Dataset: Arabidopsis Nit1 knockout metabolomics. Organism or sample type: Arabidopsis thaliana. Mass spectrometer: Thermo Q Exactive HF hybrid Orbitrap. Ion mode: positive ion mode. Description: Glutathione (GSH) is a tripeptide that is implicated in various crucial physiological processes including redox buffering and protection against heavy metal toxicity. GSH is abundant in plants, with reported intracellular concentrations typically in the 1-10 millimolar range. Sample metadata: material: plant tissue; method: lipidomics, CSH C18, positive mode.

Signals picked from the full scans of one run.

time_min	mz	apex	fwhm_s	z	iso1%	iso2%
3.25	190.620	1.0e6	2	-	-	-
3.25	140.068	9.9e5	1	-	-	-
3.25	786.528	8.5e5	2	1	41	-
3.25	190.625	6.6e5	3	-	-	-
3.25	848.581	5.2e5	8	-	-	-
3.25	190.870	4.7e5	2	-	-	-
3.25	209.081	4.5e5	1	-	-	-
3.25	810.528	4.1e5	4	1	49	-
3.25	393.279	3.2e5	3	-	-	-
3.27	824.552	3.2e6	2	1	53	16
3.27	611.468	2.6e6	3	1	38	7
3.27	489.313	1.7e6	2	-	-	-
3.27	808.558	1.6e6	3	1	57	25
3.27	232.120	1.4e6	14	-	-	-
3.27	773.520	1.2e6	3	1	58	-
3.27	285.279	1.2e6	2	-	-	-
3.27	736.597	1.2e6	2	2	81	-
3.27	431.389	1.1e6	3	1	40	-
3.27	365.324	9.5e5	3	-	-	-
3.27	791.552	7.2e5	3	1	42	-
3.27	565.430	6.4e5	1	-	-	-
3.27	770.497	5.1e5	3	1	58	-
3.27	506.339	5.1e5	2	-	-	-
3.27	754.502	3.1e5	3	1	74	-
3.27	557.443	2.1e6	2	2	90	-
3.27	660.460	1.3e6	2	1	31	-
3.27	682.467	8.8e5	2	-	-	-
3.27	970.610	6.7e5	5	-	-	-
3.27	249.258	6.1e5	2	-	-	-
3.27	214.106	5.4e5	29	-	-	-
3.27	752.487	4.5e5	4	-	-	-
3.27	723.632	4.5e5	2	-	-	-
3.27	981.715	4.0e5	3	1	32	-
3.27	549.456	3.7e5	2	-	-	-
3.29	776.509	2.8e6	2	1	34	20
3.29	1059.847	9.6e5	2	-	-	-
3.29	624.411	8.9e5	2	-	-	-
3.29	1055.586	7.1e5	1	-	-	-
3.29	1055.336	6.3e5	1	-	-	-
3.29	471.381	3.5e5	3	-	-	-
3.29	758.473	1.8e6	2	1	57	-
3.29	787.495	1.5e6	2	-	-	-
3.29	806.539	1.4e6	4	1	59	-
3.29	335.258	1.3e6	2	-	-	-
3.29	798.566	1.0e6	3	1	59	-
3.29	790.560	9.4e5	2	-	-	-
3.29	304.264	9.0e5	2	-	-	-
3.29	810.491	7.1e5	2	-	-	-
3.29	420.290	6.2e5	3	-	-	-
3.29	770.535	5.5e5	2	1	52	-
3.29	627.462	3.8e5	2	-	-	-
3.29	212.075	3.3e5	14	-	-	-
3.30	567.421	2.7e6	2	1	43	11
3.30	206.090	6.9e5	35	-	-	-
3.30	449.286	6.3e5	2	1	28	-
3.30	804.540	3.6e5	3	-	-	-
3.31	336.326	2.4e6	2	1	23	-
3.31	1066.237	1.6e6	2	3	180	-
3.31	856.571	1.1e6	3	1	60	-
3.31	427.781	5.8e5	2	2	39	-
3.31	419.295	5.6e5	2	-	-	-
3.31	256.228	5.2e5	2	-	-	-
3.31	262.253	4.5e5	2	-	-	-
3.31	568.380	4.4e5	2	1	57	-
3.31	780.457	4.3e5	2	-	-	-
3.31	781.463	4.3e5	2	-	-	-
3.31	254.212	4.1e5	2	-	-	-
3.31	443.269	3.1e5	2	-	-	-
3.32	756.482	5.7e5	2	-	-	-
3.32	353.248	4.5e5	3	-	-	-
3.33	366.264	9.0e5	9	1	23	-
3.33	325.221	7.7e5	7	-	-	-
3.33	441.797	6.7e5	3	2	51	-
3.33	549.320	3.3e5	2	-	-	-
3.33	951.566	3.1e5	3	-	-	-
3.34	788.545	1.4e6	2	1	42	-
3.34	628.196	1.3e6	2	1	56	47
3.34	131.163	1.1e6	11	-	-	-
3.34	815.527	8.0e5	3	-	-	-
3.34	730.467	6.7e5	2	1	48	-
3.34	882.587	6.0e5	3	1	52	-
3.34	129.102	3.5e5	10	-	-	-
3.35	826.524	5.9e5	4	1	54	-
3.36	664.456	4.2e5	3	1	50	-
3.36	1007.556	7.9e5	3	1	68	24
3.36	1002.602	5.9e5	2	1	44	20
3.36	188.055	5.2e5	17	-	-	-
3.36	312.327	4.9e5	2	-	-	-
3.37	324.217	3.6e6	8	-	-	-
3.37	401.342	7.1e5	2	1	24	-
3.37	226.952	3.4e5	7	-	-	-
3.38	420.774	4.1e5	3	2	31	-
3.38	507.366	3.6e5	3	1	41	-
3.38	413.342	3.1e5	2	-	-	-
3.39	686.477	4.6e5	3	1	37	-
3.39	854.593	4.2e5	3	-	-	-
3.39	469.366	3.1e5	2	-	-	-
3.39	652.479	1.0e6	2	1	46	-
3.39	657.435	7.3e5	2	1	46	-
3.39	703.509	3.7e5	2	2	61	-
